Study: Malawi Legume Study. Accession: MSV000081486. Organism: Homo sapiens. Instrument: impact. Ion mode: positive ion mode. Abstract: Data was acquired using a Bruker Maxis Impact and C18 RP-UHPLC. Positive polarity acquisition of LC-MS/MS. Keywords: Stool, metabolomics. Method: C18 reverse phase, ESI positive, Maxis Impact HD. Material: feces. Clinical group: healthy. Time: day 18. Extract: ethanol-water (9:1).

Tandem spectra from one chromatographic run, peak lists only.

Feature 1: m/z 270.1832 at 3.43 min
x 81.067 ab 51
x 111.083 ab 56
x 119.089 ab 70
x 121.072 ab 63
x 131.084 ab 65
x 133.099 ab 81
x 141.987 ab 51
x 142.026 ab 999
x 143.084 ab 49
x 145.099 ab 111
x 147.117 ab 192
x 149.128 ab 56
x 150.125 ab 70
x 158.103 ab 49
x 168.035 ab 76
x 172.057 ab 74
x 177.084 ab 65
x 178.029 ab 49
x 199.139 ab 46
x 201.010 ab 111
x 218.065 ab 88
x 226.056 ab 53
x 235.085 ab 63
x 242.117 ab 76
x 243.100 ab 51
x 251.186 ab 49
x 255.210 ab 399
x 256.225 ab 46
x 270.183 ab 162

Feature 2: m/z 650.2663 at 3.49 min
x 128.069 ab 130
x 135.079 ab 123
x 149.094 ab 133
x 161.135 ab 304
x 178.121 ab 100
x 248.091 ab 87
x 255.211 ab 146
x 273.220 ab 588
x 337.089 ab 102
x 349.073 ab 105
x 353.182 ab 151
x 358.119 ab 130
x 384.146 ab 89
x 394.312 ab 92
x 395.305 ab 151
x 412.322 ab 805
x 413.324 ab 253
x 430.354 ab 100
x 443.318 ab 547
x 444.318 ab 143
x 463.258 ab 112
x 464.258 ab 102
x 472.343 ab 562
x 473.352 ab 189
x 488.487 ab 89
x 492.268 ab 133
x 510.286 ab 432
x 511.291 ab 243
x 552.297 ab 110
x 567.851 ab 110
x 570.311 ab 871
x 571.311 ab 391
x 572.307 ab 95
x 630.181 ab 133
x 638.267 ab 92
x 650.264 ab 999

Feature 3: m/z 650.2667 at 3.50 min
x 135.079 ab 52
x 161.130 ab 106
x 162.137 ab 88
x 178.122 ab 92
x 180.031 ab 57
x 196.130 ab 58
x 215.174 ab 51
x 255.211 ab 138
x 256.215 ab 63
x 323.083 ab 50
x 337.107 ab 61
x 338.109 ab 48
x 353.180 ab 216
x 365.279 ab 46
x 394.314 ab 213
x 395.297 ab 75
x 412.325 ab 119
x 430.330 ab 81
x 455.344 ab 60
x 463.247 ab 102
x 472.342 ab 135
x 492.283 ab 101
x 510.290 ab 310
x 511.291 ab 131
x 552.297 ab 193
x 553.298 ab 93
x 568.285 ab 64
x 570.306 ab 720
x 571.311 ab 331
x 572.316 ab 117
x 573.322 ab 68
x 590.250 ab 195
x 592.243 ab 57
x 647.298 ab 58
x 648.235 ab 70
x 650.268 ab 999

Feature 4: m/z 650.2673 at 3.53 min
x 121.067 ab 76
x 133.105 ab 84
x 161.134 ab 259
x 162.137 ab 135
x 254.196 ab 100
x 255.211 ab 167
x 273.218 ab 76
x 301.137 ab 74
x 337.102 ab 94
x 345.147 ab 90
x 353.183 ab 271
x 354.189 ab 141
x 365.286 ab 133
x 394.306 ab 267
x 395.305 ab 125
x 399.168 ab 82
x 412.322 ab 235
x 413.330 ab 177
x 430.210 ab 159
x 430.332 ab 115
x 431.332 ab 76
x 463.251 ab 221
x 492.274 ab 304
x 502.654 ab 86
x 510.290 ab 593
x 511.296 ab 247
x 512.283 ab 157
x 558.291 ab 80
x 570.312 ab 999
x 571.268 ab 76
x 571.313 ab 408
x 572.234 ab 115
x 572.331 ab 153
x 590.255 ab 219
x 648.344 ab 125
x 650.271 ab 762

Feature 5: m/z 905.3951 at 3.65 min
x 180.101 ab 19
x 186.093 ab 19
x 187.781 ab 21
x 215.926 ab 19
x 227.112 ab 19
x 239.119 ab 19
x 289.148 ab 19
x 343.164 ab 25
x 361.260 ab 25
x 391.146 ab 19
x 394.127 ab 23
x 404.163 ab 19
x 416.451 ab 21
x 466.225 ab 20
x 471.248 ab 24
x 522.222 ab 23
x 547.194 ab 25
x 597.086 ab 32
x 597.222 ab 19
x 598.233 ab 22
x 611.237 ab 33
x 612.245 ab 30
x 662.144 ab 21
x 673.669 ab 25
x 696.282 ab 33
x 702.296 ab 19
x 727.218 ab 22
x 729.165 ab 19
x 748.345 ab 20
x 752.777 ab 22
x 767.333 ab 48
x 864.323 ab 22
x 869.177 ab 22
x 889.358 ab 21
x 890.358 ab 20
x 905.398 ab 999

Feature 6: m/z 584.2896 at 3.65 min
x 151.075 ab 121
x 169.030 ab 173
x 180.104 ab 176
x 192.102 ab 104
x 210.121 ab 104
x 211.124 ab 101
x 222.117 ab 98
x 225.138 ab 144
x 255.203 ab 305
x 256.212 ab 121
x 283.135 ab 115
x 337.104 ab 112
x 343.164 ab 622
x 344.171 ab 118
x 346.191 ab 127
x 348.207 ab 127
x 350.944 ab 127
x 353.178 ab 193
x 406.219 ab 204
x 422.252 ab 101
x 426.300 ab 452
x 427.307 ab 112
x 432.351 ab 127
x 464.239 ab 121
x 466.220 ab 124
x 469.314 ab 147
x 507.195 ab 115
x 514.680 ab 107
x 524.263 ab 446
x 525.271 ab 225
x 525.870 ab 101
x 526.280 ab 130
x 538.753 ab 104
x 581.280 ab 121
x 581.366 ab 109
x 584.293 ab 999

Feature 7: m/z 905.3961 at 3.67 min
x 187.105 ab 27
x 188.173 ab 31
x 241.037 ab 28
x 258.107 ab 35
x 343.164 ab 27
x 402.125 ab 39
x 429.663 ab 23
x 429.972 ab 25
x 431.341 ab 28
x 442.180 ab 26
x 550.042 ab 29
x 554.824 ab 26
x 561.201 ab 32
x 581.245 ab 31
x 591.318 ab 41
x 597.222 ab 66
x 598.226 ab 49
x 611.219 ab 28
x 619.538 ab 25
x 629.257 ab 30
x 629.638 ab 24
x 638.703 ab 23
x 645.293 ab 30
x 653.253 ab 27
x 685.383 ab 27
x 722.225 ab 32
x 745.643 ab 30
x 767.323 ab 39
x 783.634 ab 24
x 795.492 ab 27
x 840.897 ab 35
x 889.324 ab 24
x 901.460 ab 27
x 903.286 ab 31
x 903.384 ab 59
x 905.394 ab 999

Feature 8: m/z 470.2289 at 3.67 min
x 86.031 ab 64
x 111.010 ab 69
x 120.082 ab 52
x 125.084 ab 64
x 127.103 ab 64
x 147.115 ab 51
x 156.075 ab 138
x 166.048 ab 56
x 178.072 ab 51
x 183.072 ab 54
x 195.105 ab 54
x 235.175 ab 69
x 239.121 ab 60
x 243.176 ab 56
x 256.211 ab 58
x 263.175 ab 51
x 266.053 ab 71
x 284.133 ab 56
x 292.006 ab 56
x 314.063 ab 52
x 317.159 ab 51
x 328.116 ab 60
x 345.143 ab 999
x 346.147 ab 245
x 372.222 ab 51
x 373.275 ab 69
x 378.153 ab 60
x 379.182 ab 69
x 394.159 ab 52
x 411.169 ab 62
x 417.451 ab 67
x 432.332 ab 62
x 461.220 ab 67
x 468.243 ab 95
x 468.312 ab 369
x 470.226 ab 133

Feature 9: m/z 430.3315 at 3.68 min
x 97.100 ab 37
x 102.053 ab 37
x 107.045 ab 37
x 125.088 ab 46
x 128.070 ab 94
x 161.134 ab 45
x 168.050 ab 50
x 172.127 ab 36
x 205.097 ab 35
x 206.060 ab 41
x 208.166 ab 36
x 215.144 ab 51
x 244.091 ab 38
x 255.205 ab 59
x 256.115 ab 38
x 273.211 ab 58
x 296.115 ab 50
x 300.058 ab 38
x 303.174 ab 41
x 304.120 ab 56
x 315.125 ab 36
x 315.672 ab 35
x 324.142 ab 40
x 344.188 ab 52
x 366.088 ab 37
x 367.047 ab 41
x 377.161 ab 37
x 382.237 ab 51
x 394.210 ab 46
x 401.131 ab 37
x 410.108 ab 41
x 411.852 ab 37
x 416.881 ab 37
x 427.724 ab 45
x 428.748 ab 41
x 430.334 ab 999

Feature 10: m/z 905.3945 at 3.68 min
x 128.890 ab 65
x 137.062 ab 116
x 160.099 ab 67
x 214.105 ab 105
x 240.139 ab 88
x 259.105 ab 77
x 267.170 ab 72
x 273.132 ab 65
x 318.073 ab 67
x 318.146 ab 67
x 331.203 ab 67
x 337.125 ab 67
x 343.169 ab 84
x 392.098 ab 79
x 439.181 ab 81
x 440.151 ab 67
x 468.310 ab 72
x 489.201 ab 88
x 525.135 ab 77
x 574.489 ab 72
x 576.455 ab 79
x 583.191 ab 67
x 597.215 ab 209
x 597.430 ab 67
x 611.237 ab 72
x 633.571 ab 67
x 641.270 ab 72
x 667.286 ab 84
x 683.491 ab 77
x 718.429 ab 79
x 725.664 ab 70
x 726.770 ab 67
x 793.150 ab 93
x 842.271 ab 91
x 903.379 ab 211
x 905.392 ab 999

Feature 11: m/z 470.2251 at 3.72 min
x 110.070 ab 67
x 123.081 ab 48
x 129.069 ab 49
x 138.052 ab 49
x 147.120 ab 65
x 167.094 ab 54
x 181.096 ab 61
x 195.104 ab 48
x 201.058 ab 48
x 202.101 ab 46
x 267.115 ab 48
x 281.130 ab 61
x 282.144 ab 48
x 285.120 ab 107
x 315.099 ab 51
x 317.164 ab 49
x 329.131 ab 49
x 344.173 ab 133
x 345.080 ab 59
x 345.144 ab 999
x 346.149 ab 194
x 347.152 ab 117
x 355.214 ab 48
x 378.677 ab 49
x 391.428 ab 48
x 411.759 ab 49
x 413.304 ab 80
x 413.691 ab 61
x 431.314 ab 55
x 433.326 ab 56
x 436.293 ab 52
x 458.687 ab 62
x 467.219 ab 55
x 468.180 ab 74
x 468.310 ab 299
x 470.225 ab 651

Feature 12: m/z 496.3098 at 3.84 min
x 84.046 ab 58
x 111.897 ab 56
x 114.092 ab 89
x 128.072 ab 54
x 152.996 ab 65
x 156.072 ab 98
x 160.083 ab 59
x 161.131 ab 157
x 178.024 ab 54
x 203.098 ab 59
x 204.066 ab 86
x 204.143 ab 54
x 217.090 ab 56
x 244.144 ab 73
x 283.142 ab 82
x 284.090 ab 58
x 302.089 ab 63
x 352.096 ab 52
x 353.174 ab 68
x 354.188 ab 66
x 367.032 ab 66
x 375.127 ab 56
x 376.862 ab 52
x 380.325 ab 115
x 381.333 ab 61
x 398.338 ab 203
x 399.343 ab 171
x 416.347 ab 180
x 417.353 ab 126
x 418.346 ab 52
x 425.742 ab 80
x 428.106 ab 66
x 431.049 ab 52
x 434.968 ab 56
x 475.255 ab 58
x 496.313 ab 999

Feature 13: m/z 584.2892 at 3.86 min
x 86.092 ab 92
x 121.063 ab 89
x 124.078 ab 89
x 151.073 ab 108
x 161.135 ab 99
x 177.057 ab 89
x 193.090 ab 126
x 196.093 ab 92
x 255.208 ab 462
x 310.066 ab 108
x 343.165 ab 133
x 350.214 ab 105
x 353.187 ab 120
x 354.113 ab 96
x 355.858 ab 148
x 379.167 ab 102
x 402.160 ab 114
x 403.127 ab 96
x 411.230 ab 120
x 425.226 ab 111
x 427.312 ab 114
x 437.174 ab 108
x 449.203 ab 130
x 462.203 ab 160
x 470.754 ab 123
x 486.294 ab 92
x 521.301 ab 111
x 524.271 ab 170
x 525.266 ab 136
x 526.707 ab 108
x 527.885 ab 92
x 578.056 ab 105
x 581.227 ab 151
x 581.813 ab 105
x 582.354 ab 96
x 584.285 ab 999

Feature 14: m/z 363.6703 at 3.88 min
x 83.088 ab 94
x 120.999 ab 116
x 124.079 ab 88
x 126.081 ab 88
x 129.026 ab 101
x 131.081 ab 82
x 135.087 ab 101
x 137.060 ab 132
x 149.094 ab 151
x 154.933 ab 317
x 160.119 ab 82
x 161.134 ab 236
x 164.112 ab 110
x 172.941 ab 210
x 174.940 ab 88
x 190.955 ab 380
x 195.958 ab 380
x 208.962 ab 110
x 213.970 ab 999
x 214.986 ab 94
x 222.117 ab 88
x 231.976 ab 110
x 243.053 ab 88
x 255.214 ab 283
x 256.216 ab 97
x 275.129 ab 85
x 276.110 ab 85
x 290.289 ab 82
x 297.945 ab 138
x 323.936 ab 113
x 334.153 ab 107
x 335.107 ab 82
x 343.155 ab 195
x 343.245 ab 91
x 352.163 ab 192
x 354.664 ab 110

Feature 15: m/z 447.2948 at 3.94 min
x 86.098 ab 25
x 117.071 ab 30
x 147.119 ab 26
x 154.027 ab 25
x 159.058 ab 27
x 160.054 ab 27
x 161.134 ab 111
x 166.084 ab 53
x 177.093 ab 28
x 183.062 ab 30
x 210.065 ab 25
x 215.173 ab 53
x 257.107 ab 33
x 273.225 ab 85
x 274.231 ab 32
x 289.117 ab 27
x 323.163 ab 31
x 328.773 ab 27
x 352.261 ab 26
x 355.272 ab 72
x 373.289 ab 30
x 407.172 ab 30
x 410.263 ab 29
x 411.223 ab 46
x 412.233 ab 29
x 418.247 ab 26
x 419.273 ab 30
x 428.261 ab 64
x 428.331 ab 26
x 428.771 ab 49
x 430.329 ab 205
x 431.334 ab 104
x 438.730 ab 31
x 445.024 ab 26
x 445.292 ab 37
x 447.294 ab 999

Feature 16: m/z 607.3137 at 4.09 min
x 146.101 ab 82
x 148.076 ab 708
x 166.086 ab 999
x 167.090 ab 91
x 180.102 ab 495
x 182.117 ab 82
x 212.762 ab 113
x 214.114 ab 96
x 231.139 ab 113
x 273.160 ab 156
x 291.170 ab 615
x 292.179 ab 183
x 301.152 ab 300
x 303.142 ab 79
x 303.170 ab 444
x 305.156 ab 230
x 347.165 ab 127
x 357.142 ab 154
x 358.156 ab 120
x 359.154 ab 103
x 362.149 ab 110
x 430.208 ab 82
x 465.208 ab 84
x 475.124 ab 98
x 482.233 ab 125
x 483.095 ab 98
x 483.233 ab 108
x 493.795 ab 79
x 516.178 ab 89
x 545.176 ab 103
x 547.252 ab 135
x 562.157 ab 79
x 605.257 ab 91
x 605.293 ab 115
x 605.370 ab 106
x 607.319 ab 512

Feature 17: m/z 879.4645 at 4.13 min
x 145.028 ab 74
x 177.054 ab 138
x 247.142 ab 84
x 265.158 ab 97
x 302.168 ab 102
x 351.087 ab 102
x 353.248 ab 87
x 386.289 ab 115
x 414.323 ab 92
x 434.181 ab 82
x 434.210 ab 100
x 439.185 ab 115
x 445.164 ab 79
x 449.217 ab 74
x 456.530 ab 77
x 483.069 ab 74
x 490.365 ab 92
x 506.231 ab 194
x 507.173 ab 84
x 507.246 ab 294
x 508.245 ab 235
x 522.282 ab 107
x 621.246 ab 87
x 631.304 ab 578
x 632.308 ab 105
x 632.343 ab 107
x 633.339 ab 128
x 664.338 ab 79
x 682.880 ab 107
x 755.395 ab 115
x 806.742 ab 87
x 823.198 ab 89
x 864.780 ab 79
x 876.433 ab 89
x 877.472 ab 128
x 879.470 ab 999

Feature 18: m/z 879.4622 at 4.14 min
x 146.029 ab 63
x 171.100 ab 39
x 177.054 ab 231
x 183.148 ab 40
x 250.087 ab 47
x 261.107 ab 39
x 291.140 ab 40
x 297.034 ab 58
x 306.009 ab 68
x 308.071 ab 61
x 330.143 ab 39
x 351.090 ab 70
x 372.128 ab 40
x 388.198 ab 43
x 434.203 ab 93
x 439.196 ab 43
x 439.283 ab 40
x 448.212 ab 54
x 465.211 ab 39
x 466.207 ab 50
x 472.832 ab 40
x 506.220 ab 77
x 507.235 ab 225
x 508.234 ab 122
x 509.244 ab 51
x 510.244 ab 56
x 616.203 ab 43
x 629.289 ab 39
x 631.256 ab 50
x 631.315 ab 392
x 632.318 ab 225
x 676.158 ab 53
x 703.330 ab 75
x 755.395 ab 57
x 877.410 ab 58
x 879.469 ab 999

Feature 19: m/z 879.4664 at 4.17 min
x 158.093 ab 70
x 193.096 ab 59
x 229.160 ab 92
x 247.108 ab 68
x 273.121 ab 59
x 343.168 ab 92
x 355.257 ab 129
x 373.270 ab 117
x 377.097 ab 59
x 377.196 ab 78
x 413.311 ab 76
x 415.325 ab 80
x 432.330 ab 86
x 434.201 ab 142
x 444.006 ab 80
x 448.221 ab 140
x 449.203 ab 90
x 469.349 ab 109
x 498.972 ab 64
x 503.686 ab 62
x 506.240 ab 133
x 506.752 ab 66
x 507.235 ab 371
x 508.245 ab 293
x 509.234 ab 82
x 526.937 ab 78
x 630.321 ab 92
x 631.318 ab 743
x 632.318 ab 240
x 633.320 ab 92
x 670.364 ab 62
x 704.349 ab 68
x 705.335 ab 60
x 756.472 ab 66
x 877.466 ab 82
x 879.464 ab 999

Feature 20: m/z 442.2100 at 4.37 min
x 121.096 ab 58
x 130.061 ab 93
x 133.099 ab 51
x 147.125 ab 56
x 176.147 ab 78
x 235.094 ab 64
x 241.231 ab 60
x 242.163 ab 54
x 259.156 ab 54
x 267.123 ab 58
x 285.161 ab 54
x 304.088 ab 60
x 306.225 ab 58
x 313.155 ab 80
x 314.152 ab 119
x 317.121 ab 113
x 318.126 ab 66
x 319.149 ab 95
x 350.657 ab 60
x 353.201 ab 72
x 369.110 ab 60
x 377.288 ab 60
x 381.157 ab 78
x 381.185 ab 76
x 394.004 ab 56
x 394.174 ab 54
x 399.464 ab 72
x 422.117 ab 72
x 428.135 ab 56
x 429.473 ab 78
x 430.064 ab 54
x 431.228 ab 64
x 432.132 ab 58
x 439.313 ab 56
x 440.284 ab 82
x 442.213 ab 999

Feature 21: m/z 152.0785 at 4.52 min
x 83.076 ab 197
x 108.036 ab 394
x 111.050 ab 227
x 114.040 ab 265
x 117.044 ab 144
x 124.056 ab 235
x 129.062 ab 999
x 130.067 ab 129
x 133.058 ab 628
x 134.012 ab 144
x 138.005 ab 189
x 138.024 ab 340
x 138.069 ab 749
x 141.072 ab 371
x 147.029 ab 136
x 150.080 ab 220

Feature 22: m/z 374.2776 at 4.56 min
x 119.085 ab 24
x 131.083 ab 23
x 133.101 ab 26
x 145.101 ab 38
x 147.118 ab 37
x 159.117 ab 67
x 161.131 ab 27
x 171.117 ab 21
x 173.134 ab 26
x 185.133 ab 22
x 197.134 ab 20
x 199.147 ab 40
x 213.165 ab 68
x 227.178 ab 22
x 239.179 ab 73
x 245.152 ab 69
x 247.170 ab 29
x 254.202 ab 69
x 255.208 ab 25
x 259.166 ab 22
x 273.185 ab 40
x 337.253 ab 59
x 355.264 ab 999
x 356.267 ab 284
x 357.270 ab 23
x 374.276 ab 90

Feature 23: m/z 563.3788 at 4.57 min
x 92.014 ab 21
x 95.084 ab 15
x 136.066 ab 17
x 182.903 ab 20
x 187.095 ab 17
x 191.016 ab 15
x 195.037 ab 19
x 233.066 ab 15
x 233.156 ab 16
x 260.907 ab 20
x 309.121 ab 16
x 341.202 ab 22
x 357.152 ab 18
x 361.218 ab 16
x 377.012 ab 16
x 383.793 ab 18
x 408.226 ab 16
x 410.177 ab 16
x 416.191 ab 17
x 436.678 ab 16
x 452.080 ab 16
x 473.272 ab 16
x 478.504 ab 18
x 478.581 ab 15
x 496.492 ab 15
x 499.266 ab 17
x 535.257 ab 23
x 536.354 ab 18
x 537.166 ab 22
x 538.244 ab 16
x 538.712 ab 15
x 540.248 ab 17
x 545.024 ab 15
x 550.233 ab 16
x 561.324 ab 64
x 563.380 ab 999

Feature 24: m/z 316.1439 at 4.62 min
x 105.035 ab 98
x 120.074 ab 64
x 121.092 ab 162
x 124.076 ab 171
x 133.034 ab 57
x 134.095 ab 57
x 138.064 ab 52
x 138.089 ab 87
x 148.061 ab 59
x 149.018 ab 62
x 149.063 ab 198
x 160.049 ab 78
x 162.095 ab 57
x 169.082 ab 78
x 176.080 ab 62
x 180.066 ab 64
x 180.102 ab 999
x 181.105 ab 139
x 185.051 ab 55
x 194.117 ab 57
x 204.030 ab 59
x 205.035 ab 68
x 222.047 ab 110
x 228.146 ab 62
x 237.134 ab 87
x 240.053 ab 370
x 251.028 ab 71
x 258.060 ab 128
x 263.113 ab 105
x 264.157 ab 150
x 278.233 ab 73
x 303.169 ab 121
x 303.190 ab 123
x 304.164 ab 64
x 305.166 ab 91
x 307.154 ab 62

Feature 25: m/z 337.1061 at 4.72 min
x 124.074 ab 72
x 126.089 ab 29
x 165.070 ab 35
x 177.162 ab 38
x 180.103 ab 174
x 182.905 ab 27
x 198.082 ab 30
x 204.033 ab 26
x 222.042 ab 38
x 224.067 ab 27
x 232.100 ab 28
x 240.053 ab 145
x 247.032 ab 28
x 251.989 ab 27
x 254.144 ab 31
x 258.068 ab 26
x 258.146 ab 29
x 263.072 ab 30
x 268.112 ab 38
x 270.067 ab 48
x 274.162 ab 26
x 280.170 ab 33
x 290.209 ab 32
x 300.155 ab 32
x 301.054 ab 31
x 304.168 ab 37
x 304.299 ab 39
x 315.140 ab 31
x 315.686 ab 32
x 316.148 ab 139
x 318.120 ab 30
x 319.150 ab 51
x 321.117 ab 25
x 323.122 ab 31
x 335.219 ab 43
x 337.104 ab 999

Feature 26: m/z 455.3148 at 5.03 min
x 84.959 ab 32
x 99.079 ab 39
x 123.042 ab 33
x 135.087 ab 54
x 136.916 ab 32
x 145.096 ab 33
x 149.089 ab 35
x 161.991 ab 38
x 200.131 ab 32
x 211.997 ab 47
x 225.155 ab 41
x 227.087 ab 41
x 241.087 ab 41
x 247.154 ab 37
x 255.062 ab 32
x 255.128 ab 34
x 301.170 ab 37
x 303.246 ab 33
x 304.196 ab 58
x 316.183 ab 37
x 316.674 ab 32
x 372.252 ab 35
x 380.780 ab 46
x 388.012 ab 45
x 392.681 ab 39
x 395.159 ab 46
x 403.814 ab 37
x 413.084 ab 35
x 413.252 ab 80
x 425.101 ab 43
x 430.673 ab 37
x 452.308 ab 54
x 453.167 ab 92
x 453.285 ab 49
x 453.314 ab 55
x 455.312 ab 999

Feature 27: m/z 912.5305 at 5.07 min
x 129.072 ab 38
x 258.141 ab 43
x 270.194 ab 43
x 309.009 ab 40
x 313.192 ab 63
x 334.841 ab 38
x 345.039 ab 57
x 394.025 ab 44
x 414.022 ab 38
x 420.213 ab 47
x 423.180 ab 38
x 424.259 ab 54
x 437.194 ab 179
x 447.122 ab 38
x 453.247 ab 43
x 467.134 ab 44
x 477.180 ab 38
x 478.560 ab 38
x 495.165 ab 47
x 498.253 ab 84
x 498.322 ab 999
x 499.317 ab 336
x 500.338 ab 90
x 508.776 ab 49
x 540.453 ab 52
x 561.027 ab 46
x 567.674 ab 44
x 602.338 ab 40
x 650.389 ab 49
x 751.214 ab 44
x 787.295 ab 43
x 806.576 ab 41
x 843.240 ab 43
x 867.029 ab 41
x 904.546 ab 52
x 908.475 ab 41

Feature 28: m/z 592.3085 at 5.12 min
x 145.047 ab 20
x 148.005 ab 21
x 164.064 ab 43
x 180.099 ab 39
x 211.127 ab 34
x 213.059 ab 21
x 218.151 ab 23
x 239.159 ab 32
x 249.110 ab 20
x 251.027 ab 21
x 269.131 ab 46
x 278.230 ab 23
x 301.161 ab 64
x 303.168 ab 65
x 331.159 ab 21
x 343.167 ab 999
x 344.168 ab 164
x 345.175 ab 60
x 346.196 ab 35
x 385.119 ab 21
x 393.695 ab 20
x 421.705 ab 32
x 433.114 ab 21
x 464.144 ab 20
x 464.219 ab 58
x 465.231 ab 53
x 466.232 ab 81
x 467.244 ab 67
x 468.241 ab 30
x 528.005 ab 27
x 546.019 ab 20
x 549.273 ab 20
x 575.062 ab 22
x 589.294 ab 76

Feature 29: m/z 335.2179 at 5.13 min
x 99.990 ab 603
x 126.024 ab 333
x 131.006 ab 416
x 135.006 ab 395
x 137.063 ab 437
x 147.120 ab 916
x 151.995 ab 500
x 180.094 ab 500
x 187.075 ab 562
x 210.973 ab 458
x 211.046 ab 333
x 223.976 ab 500
x 224.947 ab 479
x 230.143 ab 479
x 250.081 ab 645
x 287.069 ab 541
x 289.124 ab 458
x 303.181 ab 562
x 307.026 ab 437
x 310.934 ab 562
x 313.058 ab 354
x 314.131 ab 500
x 314.992 ab 395
x 316.141 ab 541
x 319.103 ab 375
x 323.133 ab 541
x 324.140 ab 562
x 327.086 ab 583
x 335.219 ab 999

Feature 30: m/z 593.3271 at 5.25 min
x 104.109 ab 37
x 159.108 ab 23
x 164.069 ab 52
x 180.099 ab 66
x 203.056 ab 57
x 211.115 ab 59
x 222.114 ab 26
x 229.190 ab 26
x 230.092 ab 33
x 265.147 ab 32
x 268.123 ab 26
x 270.139 ab 34
x 280.105 ab 47
x 292.207 ab 35
x 327.322 ab 34
x 342.157 ab 26
x 343.165 ab 999
x 344.168 ab 187
x 345.165 ab 36
x 346.184 ab 62
x 347.197 ab 31
x 364.245 ab 29
x 390.155 ab 26
x 395.768 ab 26
x 415.291 ab 36
x 447.696 ab 25
x 465.227 ab 24
x 466.231 ab 69
x 467.251 ab 79
x 468.264 ab 37
x 531.220 ab 25
x 590.305 ab 50
x 590.359 ab 37
x 591.243 ab 46
x 591.321 ab 477
x 593.331 ab 45

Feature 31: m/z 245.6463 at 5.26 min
x 83.085 ab 167
x 130.046 ab 85
x 133.040 ab 134
x 133.091 ab 82
x 137.025 ab 82
x 146.057 ab 85
x 147.118 ab 134
x 149.058 ab 109
x 154.078 ab 76
x 157.016 ab 76
x 157.068 ab 91
x 164.065 ab 109
x 177.083 ab 112
x 178.093 ab 82
x 183.095 ab 79
x 192.102 ab 76
x 197.031 ab 103
x 197.102 ab 234
x 207.123 ab 106
x 209.048 ab 121
x 216.126 ab 155
x 225.130 ab 650
x 226.140 ab 76
x 233.067 ab 91
x 234.137 ab 999
x 235.088 ab 131
x 236.131 ab 121
x 243.140 ab 203

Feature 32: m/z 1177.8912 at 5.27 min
x 215.180 ab 24
x 339.269 ab 64
x 357.280 ab 999
x 358.282 ab 262
x 359.286 ab 26
x 375.290 ab 152
x 376.293 ab 37
x 785.595 ab 447
x 786.601 ab 213
x 787.602 ab 54

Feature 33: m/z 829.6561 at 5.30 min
x 123.113 ab 68
x 133.102 ab 68
x 149.074 ab 78
x 159.113 ab 78
x 181.019 ab 80
x 201.170 ab 68
x 215.186 ab 66
x 229.194 ab 83
x 249.081 ab 66
x 287.130 ab 66
x 339.153 ab 83
x 343.163 ab 94
x 355.239 ab 76
x 355.275 ab 87
x 357.279 ab 999
x 358.278 ab 208
x 373.270 ab 76
x 375.289 ab 272
x 383.265 ab 73
x 383.335 ab 354
x 384.344 ab 215
x 401.347 ab 177
x 402.344 ab 146
x 433.146 ab 104
x 438.195 ab 71
x 439.129 ab 68
x 439.320 ab 68
x 443.312 ab 71
x 470.168 ab 83
x 473.675 ab 99
x 555.167 ab 83
x 586.357 ab 68
x 632.480 ab 71
x 747.007 ab 76
x 787.071 ab 80
x 829.647 ab 106

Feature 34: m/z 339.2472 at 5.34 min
x 95.085 ab 38
x 109.067 ab 47
x 119.088 ab 43
x 121.103 ab 26
x 133.033 ab 30
x 140.919 ab 29
x 145.016 ab 47
x 154.947 ab 40
x 160.021 ab 36
x 161.012 ab 27
x 165.095 ab 38
x 177.160 ab 33
x 196.008 ab 37
x 204.097 ab 27
x 209.008 ab 34
x 229.116 ab 27
x 267.111 ab 31
x 293.139 ab 54
x 294.899 ab 37
x 303.064 ab 34
x 303.234 ab 34
x 308.129 ab 31
x 310.162 ab 36
x 315.124 ab 31
x 316.126 ab 33
x 317.164 ab 33
x 318.290 ab 31
x 319.177 ab 50
x 322.313 ab 30
x 322.681 ab 37
x 331.168 ab 47
x 337.047 ab 31
x 337.105 ab 489
x 337.229 ab 29
x 337.313 ab 33
x 339.252 ab 999

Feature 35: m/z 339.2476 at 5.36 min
x 81.070 ab 47
x 95.087 ab 43
x 118.037 ab 65
x 136.075 ab 73
x 158.023 ab 45
x 180.049 ab 41
x 183.115 ab 45
x 186.960 ab 37
x 193.120 ab 76
x 211.102 ab 45
x 233.181 ab 45
x 235.137 ab 52
x 243.039 ab 32
x 248.141 ab 43
x 256.936 ab 35
x 259.194 ab 60
x 263.170 ab 35
x 273.026 ab 86
x 281.939 ab 60
x 282.070 ab 33
x 289.092 ab 32
x 289.938 ab 37
x 293.123 ab 35
x 296.154 ab 52
x 300.094 ab 52
x 314.153 ab 58
x 321.247 ab 47
x 337.044 ab 37
x 337.105 ab 999
x 337.232 ab 160
x 337.305 ab 60
x 339.253 ab 947

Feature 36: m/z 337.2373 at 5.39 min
x 95.059 ab 204
x 123.078 ab 134
x 124.069 ab 134
x 138.100 ab 210
x 147.116 ab 165
x 149.015 ab 102
x 161.946 ab 127
x 199.062 ab 115
x 201.126 ab 108
x 209.125 ab 185
x 218.066 ab 140
x 236.039 ab 140
x 239.006 ab 146
x 239.045 ab 121
x 241.092 ab 153
x 252.156 ab 216
x 263.241 ab 134
x 264.166 ab 210
x 264.272 ab 134
x 271.139 ab 108
x 275.163 ab 165
x 289.323 ab 140
x 300.904 ab 108
x 301.255 ab 178
x 303.099 ab 127
x 310.921 ab 216
x 321.178 ab 159
x 324.897 ab 121
x 334.147 ab 165
x 335.016 ab 102
x 337.235 ab 999

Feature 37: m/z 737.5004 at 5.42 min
x 198.045 ab 25
x 213.107 ab 24
x 232.883 ab 25
x 240.974 ab 24
x 244.032 ab 26
x 282.067 ab 26
x 292.936 ab 29
x 297.117 ab 36
x 300.285 ab 27
x 304.119 ab 28
x 304.184 ab 38
x 309.965 ab 24
x 317.221 ab 32
x 349.101 ab 29
x 381.168 ab 37
x 391.236 ab 24
x 437.197 ab 34
x 445.271 ab 33
x 447.294 ab 37
x 459.136 ab 25
x 498.266 ab 27
x 570.327 ab 25
x 578.224 ab 33
x 582.276 ab 25
x 584.238 ab 26
x 612.083 ab 25
x 622.465 ab 32
x 657.172 ab 25
x 679.387 ab 35
x 685.544 ab 25
x 704.482 ab 26
x 711.995 ab 27
x 726.280 ab 28
x 734.594 ab 24
x 735.315 ab 26
x 737.508 ab 999

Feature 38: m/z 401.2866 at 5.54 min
x 93.070 ab 102
x 105.034 ab 70
x 131.959 ab 64
x 158.136 ab 83
x 159.118 ab 131
x 169.063 ab 70
x 171.116 ab 109
x 181.118 ab 73
x 191.102 ab 96
x 191.148 ab 83
x 199.146 ab 89
x 213.070 ab 67
x 215.182 ab 67
x 216.179 ab 96
x 217.056 ab 89
x 219.143 ab 83
x 253.131 ab 70
x 279.233 ab 109
x 308.016 ab 67
x 312.165 ab 77
x 312.946 ab 89
x 319.945 ab 86
x 325.148 ab 99
x 335.011 ab 83
x 345.157 ab 89
x 349.145 ab 83
x 354.102 ab 67
x 357.233 ab 70
x 362.805 ab 93
x 366.298 ab 70
x 377.275 ab 77
x 378.264 ab 80
x 383.332 ab 198
x 384.339 ab 89
x 399.327 ab 204
x 401.289 ab 999

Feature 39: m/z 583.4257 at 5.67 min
x 80.054 ab 28
x 165.095 ab 21
x 177.115 ab 34
x 190.954 ab 23
x 208.063 ab 25
x 219.176 ab 20
x 233.098 ab 25
x 245.098 ab 27
x 253.297 ab 21
x 261.130 ab 26
x 283.096 ab 24
x 285.155 ab 21
x 289.018 ab 20
x 293.181 ab 194
x 294.185 ab 49
x 295.231 ab 42
x 311.188 ab 839
x 312.163 ab 34
x 312.191 ab 160
x 323.129 ab 25
x 329.200 ab 869
x 330.157 ab 48
x 330.205 ab 97
x 331.206 ab 31
x 347.211 ab 480
x 348.216 ab 101
x 349.220 ab 30
x 370.220 ab 25
x 401.208 ab 25
x 446.739 ab 34
x 447.674 ab 26
x 455.201 ab 25
x 472.195 ab 27
x 506.168 ab 28
x 532.826 ab 28
x 583.427 ab 999

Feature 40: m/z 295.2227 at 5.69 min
x 117.998 ab 105
x 119.080 ab 39
x 120.097 ab 61
x 121.100 ab 48
x 123.078 ab 48
x 123.963 ab 37
x 124.076 ab 123
x 125.081 ab 48
x 139.076 ab 48
x 140.117 ab 53
x 160.982 ab 42
x 166.126 ab 42
x 168.146 ab 44
x 174.105 ab 81
x 183.135 ab 46
x 191.099 ab 55
x 202.059 ab 64
x 209.158 ab 37
x 230.062 ab 35
x 237.218 ab 53
x 238.200 ab 61
x 255.233 ab 92
x 256.156 ab 42
x 256.237 ab 53
x 259.119 ab 55
x 262.150 ab 42
x 265.958 ab 37
x 271.084 ab 48
x 273.005 ab 55
x 275.162 ab 59
x 276.295 ab 53
x 281.055 ab 55
x 284.187 ab 99
x 293.205 ab 110
x 295.226 ab 999
